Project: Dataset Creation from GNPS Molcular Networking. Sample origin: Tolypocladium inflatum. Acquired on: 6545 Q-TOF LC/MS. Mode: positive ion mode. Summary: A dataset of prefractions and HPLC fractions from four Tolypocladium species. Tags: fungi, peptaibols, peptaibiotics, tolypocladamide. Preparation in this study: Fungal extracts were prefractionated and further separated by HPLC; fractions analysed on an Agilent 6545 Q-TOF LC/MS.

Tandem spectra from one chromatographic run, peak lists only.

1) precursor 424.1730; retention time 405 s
<peaks>
	<119.009, 3.3>
	<133.081, 11.0>
	<170.995, 9.7>
	<185.154, 5.8>
	<193.122, 2.3>
	<223.111, 6.5>
	<248.081, 5.0>
	<255.135, 3.4>
	<274.105, 10.9>
	<275.107, 7.9>
	<281.113, 6.3>
	<313.032, 1.9>
	<357.112, 4.2>
	<381.170, 1.9>
	<382.174, 4.0>
	<406.166, 1.5>
	<407.159, 3.8>
	<424.174, 100.0>
</peaks>

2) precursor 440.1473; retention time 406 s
<peaks>
	<56.966, 16.7>
	<67.053, 100.0>
	<70.061, 17.7>
	<109.100, 37.6>
	<152.902, 11.5>
	<162.068, 22.6>
	<231.159, 21.1>
	<256.838, 24.9>
	<263.847, 34.7>
	<314.734, 39.2>
</peaks>

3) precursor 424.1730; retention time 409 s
<peaks>
	<81.070, 13.0>
	<111.080, 4.9>
	<118.038, 7.6>
	<230.076, 7.8>
	<260.089, 5.4>
	<265.135, 7.3>
	<274.104, 4.4>
	<281.110, 9.7>
	<293.151, 2.5>
	<303.154, 9.9>
	<322.114, 2.4>
	<325.202, 3.4>
	<332.112, 6.0>
	<351.155, 8.8>
	<357.060, 1.9>
	<406.167, 5.4>
	<407.157, 5.5>
	<424.173, 100.0>
</peaks>

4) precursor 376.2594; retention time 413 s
<peaks>
	<57.071, 11.5>
	<58.074, 6.6>
	<99.988, 3.9>
	<124.110, 12.9>
	<167.107, 8.1>
	<195.100, 11.5>
	<213.164, 6.3>
	<229.124, 4.2>
	<259.848, 3.7>
	<275.175, 7.0>
	<293.182, 4.5>
	<300.949, 6.8>
	<302.182, 9.6>
	<306.089, 2.8>
	<344.137, 3.1>
	<358.255, 6.2>
	<359.214, 8.5>
	<376.262, 100.0>
</peaks>

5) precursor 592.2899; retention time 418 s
<peaks>
	<140.069, 38.2>
	<147.067, 8.2>
	<195.020, 42.1>
	<244.122, 19.0>
	<271.115, 31.6>
	<369.162, 18.8>
	<416.180, 17.5>
	<464.254, 3.1>
	<471.334, 27.6>
	<479.282, 12.7>
	<548.762, 5.0>
	<574.304, 25.7>
	<575.280, 45.0>
	<592.286, 100.0>
</peaks>

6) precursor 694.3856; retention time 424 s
<peaks>
	<124.120, 5.6>
	<177.108, 5.2>
	<221.139, 4.2>
	<236.100, 5.4>
	<252.073, 9.9>
	<328.715, 3.7>
	<573.312, 4.6>
	<574.313, 4.7>
	<589.313, 6.0>
	<599.442, 5.4>
	<599.510, 3.1>
	<607.317, 11.6>
	<608.332, 5.5>
	<637.000, 5.7>
	<676.378, 4.8>
	<677.258, 6.6>
	<677.376, 4.0>
	<694.388, 100.0>
</peaks>

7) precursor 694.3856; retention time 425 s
<peaks>
	<81.069, 42.5>
	<89.059, 23.9>
	<148.006, 36.1>
	<164.002, 49.7>
	<165.002, 28.5>
	<170.084, 39.3>
	<176.003, 33.3>
	<191.995, 64.3>
	<192.056, 89.0>
	<194.051, 20.3>
	<207.077, 36.5>
	<229.099, 32.8>
	<323.162, 100.0>
	<324.156, 34.3>
	<341.173, 61.9>
	<342.174, 47.7>
	<525.304, 65.6>
	<607.312, 19.3>
</peaks>

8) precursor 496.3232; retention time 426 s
<peaks>
	<149.093, 2.0>
	<157.084, 6.1>
	<197.152, 4.5>
	<221.139, 1.6>
	<297.238, 3.5>
	<298.128, 2.2>
	<300.131, 3.7>
	<316.265, 3.0>
	<319.142, 3.8>
	<381.205, 3.5>
	<408.198, 3.8>
	<411.217, 9.3>
	<437.239, 4.4>
	<439.425, 1.9>
	<441.208, 3.9>
	<441.276, 1.7>
	<481.152, 4.0>
	<496.326, 100.0>
</peaks>

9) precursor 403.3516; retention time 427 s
<peaks>
	<87.044, 3.1>
	<116.071, 7.7>
	<126.951, 5.8>
	<231.139, 3.3>
	<258.149, 14.3>
	<285.150, 5.9>
	<292.979, 6.2>
	<298.275, 100.0>
	<299.277, 34.2>
	<319.226, 7.0>
	<334.052, 17.3>
	<343.982, 3.8>
	<362.132, 13.0>
	<370.218, 7.1>
	<385.208, 3.1>
</peaks>

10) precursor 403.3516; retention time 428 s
<peaks>
	<55.054, 10.9>
	<84.053, 8.3>
	<85.065, 27.0>
	<148.928, 5.1>
	<252.114, 9.4>
	<254.249, 27.8>
	<255.252, 6.3>
	<263.145, 11.7>
	<273.098, 16.4>
	<277.145, 5.3>
	<296.044, 4.1>
	<298.274, 100.0>
	<299.281, 19.4>
	<299.738, 4.5>
	<328.021, 7.0>
</peaks>

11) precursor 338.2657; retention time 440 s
<peaks>
	<56.973, 10.3>
	<58.066, 75.7>
	<89.059, 65.7>
	<109.078, 79.7>
	<133.066, 100.0>
	<140.997, 53.4>
	<145.100, 35.9>
	<155.085, 40.5>
	<161.109, 25.2>
	<167.084, 84.6>
	<184.118, 39.6>
	<185.134, 33.9>
	<197.117, 91.6>
	<197.146, 5.0>
	<223.813, 49.0>
	<295.106, 19.8>
	<301.173, 40.3>
	<313.183, 75.6>
</peaks>

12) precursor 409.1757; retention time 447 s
<peaks>
	<55.056, 52.5>
	<57.071, 42.3>
	<67.055, 43.3>
	<69.071, 44.4>
	<72.080, 50.0>
	<83.049, 43.2>
	<83.085, 25.6>
	<95.084, 24.4>
	<146.109, 22.0>
	<184.073, 30.6>
	<185.096, 20.5>
	<199.106, 24.5>
	<208.121, 26.3>
	<222.141, 28.9>
	<247.878, 33.7>
	<322.306, 67.4>
	<323.311, 24.7>
	<409.172, 100.0>
</peaks>

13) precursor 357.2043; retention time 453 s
<peaks>
	<71.086, 3.4>
	<170.929, 4.3>
	<185.094, 10.3>
	<188.113, 4.7>
	<190.117, 4.1>
	<193.087, 2.4>
	<209.130, 4.3>
	<237.169, 3.0>
	<265.195, 2.5>
	<274.161, 2.4>
	<281.186, 5.2>
	<293.187, 5.2>
	<311.198, 9.2>
	<314.186, 3.7>
	<332.812, 2.2>
	<339.195, 72.4>
	<340.197, 20.8>
	<357.207, 100.0>
</peaks>

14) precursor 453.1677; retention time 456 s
<peaks>
	<83.084, 1.8>
	<127.111, 0.9>
	<133.085, 2.8>
	<162.109, 0.8>
	<185.010, 1.6>
	<196.103, 1.0>
	<409.162, 0.6>
	<410.204, 0.5>
	<422.142, 1.1>
	<453.167, 100.0>
</peaks>

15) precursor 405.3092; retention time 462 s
<peaks>
	<83.009, 34.3>
	<95.033, 69.3>
	<105.068, 48.9>
	<121.100, 21.7>
	<145.102, 29.8>
	<151.073, 71.1>
	<184.031, 31.1>
	<222.004, 13.4>
	<233.130, 31.3>
	<237.069, 71.1>
	<285.134, 31.2>
	<293.186, 34.8>
	<294.192, 23.1>
	<301.153, 25.5>
	<330.006, 16.6>
	<346.990, 38.3>
	<389.191, 29.1>
	<405.305, 100.0>
</peaks>

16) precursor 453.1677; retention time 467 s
<peaks>
	<74.031, 6.1>
	<89.062, 6.4>
	<139.111, 3.9>
	<226.108, 2.4>
	<228.194, 7.3>
	<239.151, 9.2>
	<286.184, 5.3>
	<313.146, 2.3>
	<319.226, 5.3>
	<321.127, 7.7>
	<355.206, 5.6>
	<362.159, 5.6>
	<362.255, 6.2>
	<385.879, 2.1>
	<397.162, 1.7>
	<398.097, 3.4>
	<404.293, 4.8>
	<453.167, 100.0>
</peaks>

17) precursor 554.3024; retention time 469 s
<peaks>
	<146.997, 3.3>
	<149.015, 9.1>
	<186.107, 4.6>
	<191.048, 35.0>
	<192.054, 10.6>
	<194.063, 3.2>
	<252.078, 24.2>
	<276.143, 3.1>
	<299.955, 5.9>
	<343.191, 3.7>
	<384.772, 3.6>
	<451.237, 3.7>
	<467.235, 41.2>
	<468.239, 13.4>
	<469.235, 5.4>
	<482.316, 4.3>
	<488.924, 3.5>
	<554.304, 100.0>
</peaks>

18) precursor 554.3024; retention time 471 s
<peaks>
	<89.062, 18.2>
	<142.938, 8.3>
	<178.040, 16.4>
	<191.049, 18.8>
	<193.057, 8.1>
	<245.136, 27.2>
	<252.077, 11.1>
	<253.083, 18.2>
	<281.227, 22.6>
	<344.150, 16.6>
	<375.876, 8.7>
	<467.231, 60.2>
	<469.247, 16.1>
	<486.138, 8.3>
	<490.184, 12.2>
	<499.137, 9.5>
	<515.100, 8.1>
	<554.299, 100.0>
</peaks>

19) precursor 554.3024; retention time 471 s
<peaks>
	<57.069, 54.9>
	<69.068, 37.1>
	<72.083, 29.1>
	<96.066, 68.0>
	<117.958, 36.0>
	<131.070, 53.9>
	<133.994, 45.6>
	<141.072, 83.3>
	<149.009, 50.9>
	<164.003, 23.8>
	<165.009, 35.8>
	<191.051, 33.6>
	<192.051, 27.3>
	<325.213, 47.3>
	<366.271, 53.3>
	<431.286, 24.5>
	<454.188, 39.7>
	<467.229, 100.0>
</peaks>

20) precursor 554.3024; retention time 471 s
<peaks>
	<83.087, 100.0>
	<88.023, 30.0>
	<95.085, 25.4>
	<149.013, 34.3>
	<151.032, 64.5>
	<160.049, 42.7>
	<175.114, 50.7>
	<177.032, 11.5>
	<183.956, 12.8>
	<192.031, 46.2>
	<192.052, 75.6>
	<223.110, 11.1>
	<274.080, 38.3>
	<284.036, 22.9>
	<334.929, 27.4>
	<375.142, 15.4>
	<473.197, 45.3>
	<475.200, 53.9>
</peaks>

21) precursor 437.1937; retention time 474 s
<peaks>
	<56.965, 100.0>
	<59.048, 66.8>
	<78.986, 15.6>
	<84.960, 50.2>
	<85.065, 20.9>
	<89.061, 34.7>
	<117.071, 7.9>
	<124.991, 61.7>
	<161.109, 9.8>
	<162.108, 46.4>
	<184.073, 47.4>
	<215.144, 56.3>
	<258.069, 18.2>
	<266.128, 55.9>
	<269.982, 16.3>
	<304.830, 20.8>
	<337.148, 31.6>
	<437.189, 16.4>
</peaks>

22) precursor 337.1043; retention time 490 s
<peaks>
	<121.099, 3.2>
	<125.095, 32.3>
	<149.135, 2.9>
	<165.127, 7.3>
	<166.168, 16.8>
	<178.077, 15.1>
	<178.096, 2.2>
	<187.150, 9.2>
	<234.147, 21.2>
	<238.165, 25.2>
	<254.841, 5.3>
	<257.126, 5.1>
	<261.106, 16.1>
	<267.108, 12.4>
	<270.870, 28.0>
	<274.190, 30.2>
	<337.106, 100.0>
</peaks>

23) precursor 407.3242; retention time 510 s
<peaks>
	<69.068, 100.0>
	<81.069, 30.6>
	<94.073, 25.7>
	<109.099, 52.4>
	<142.942, 20.9>
	<150.066, 30.6>
	<177.037, 35.0>
	<181.100, 32.0>
	<199.170, 25.7>
	<201.089, 41.0>
	<220.998, 45.8>
	<233.189, 17.4>
	<266.177, 26.7>
	<268.166, 59.8>
	<287.144, 59.7>
	<319.309, 17.9>
	<322.280, 20.2>
	<407.326, 60.0>
</peaks>

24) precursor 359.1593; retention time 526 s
<peaks>
	<146.117, 8.5>
	<174.104, 5.7>
	<189.129, 3.1>
	<209.135, 3.1>
	<225.086, 2.2>
	<241.188, 2.0>
	<255.170, 2.5>
	<270.279, 2.9>
	<285.191, 2.7>
	<299.112, 3.3>
	<299.164, 2.0>
	<304.165, 2.3>
	<313.215, 1.7>
	<319.152, 4.8>
	<319.224, 1.1>
	<327.227, 0.9>
	<341.184, 1.6>
	<359.159, 100.0>
</peaks>

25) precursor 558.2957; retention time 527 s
<peaks>
	<59.073, 7.1>
	<71.073, 10.3>
	<74.033, 3.6>
	<86.096, 30.0>
	<91.052, 9.0>
	<104.106, 100.0>
	<105.108, 5.1>
	<118.084, 5.0>
	<124.998, 3.7>
	<134.044, 11.0>
	<136.937, 3.4>
	<319.194, 3.6>
	<456.180, 5.7>
	<481.260, 6.8>
</peaks>

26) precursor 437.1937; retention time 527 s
<peaks>
	<60.056, 26.0>
	<67.053, 70.3>
	<70.064, 36.5>
	<73.027, 24.2>
	<93.068, 74.1>
	<112.086, 100.0>
	<112.911, 55.5>
	<116.072, 17.4>
	<145.102, 28.6>
	<162.945, 61.5>
	<173.082, 21.1>
	<175.118, 50.3>
	<184.985, 11.2>
	<186.129, 45.7>
	<200.960, 58.4>
	<216.087, 20.1>
	<303.123, 21.4>
	<393.135, 15.7>
</peaks>

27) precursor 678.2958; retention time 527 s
<peaks>
	<60.082, 21.1>
	<86.095, 19.7>
	<87.043, 11.2>
	<89.060, 34.2>
	<104.106, 100.0>
	<106.111, 11.6>
	<146.982, 14.7>
	<163.095, 14.8>
	<179.997, 14.3>
	<207.990, 11.7>
	<271.114, 14.2>
	<310.150, 15.9>
	<322.250, 13.4>
	<343.305, 17.9>
	<391.192, 11.7>
	<483.248, 75.0>
	<484.250, 29.9>
	<513.190, 13.0>
</peaks>

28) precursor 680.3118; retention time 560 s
<peaks>
	<73.028, 12.6>
	<131.069, 7.7>
	<363.183, 5.5>
	<377.320, 5.3>
	<389.714, 11.0>
	<394.267, 6.7>
	<485.263, 6.8>
	<486.284, 7.2>
	<544.338, 100.0>
	<545.338, 11.6>
	<546.341, 5.6>
	<600.857, 8.3>
	<614.171, 6.7>
	<620.932, 3.6>
	<664.286, 4.0>
</peaks>

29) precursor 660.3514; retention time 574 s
<peaks>
	<69.070, 0.8>
	<86.096, 1.5>
	<88.047, 1.3>
	<139.035, 1.0>
	<160.039, 0.8>
	<173.058, 2.3>
	<215.069, 1.3>
	<232.155, 2.6>
	<271.115, 17.3>
	<272.116, 3.2>
	<396.187, 1.1>
	<447.289, 1.1>
	<484.244, 2.2>
	<485.262, 2.0>
	<642.339, 7.1>
	<643.344, 5.3>
	<644.346, 1.5>
	<660.352, 100.0>
</peaks>

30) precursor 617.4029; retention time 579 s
<peaks>
	<71.084, 1.8>
	<83.052, 2.7>
	<92.062, 1.5>
	<205.067, 5.1>
	<245.019, 1.8>
	<264.269, 2.6>
	<283.171, 2.5>
	<284.299, 2.0>
	<318.935, 1.2>
	<423.292, 3.0>
	<515.244, 1.8>
	<569.854, 1.8>
	<599.335, 0.9>
	<617.402, 100.0>
</peaks>
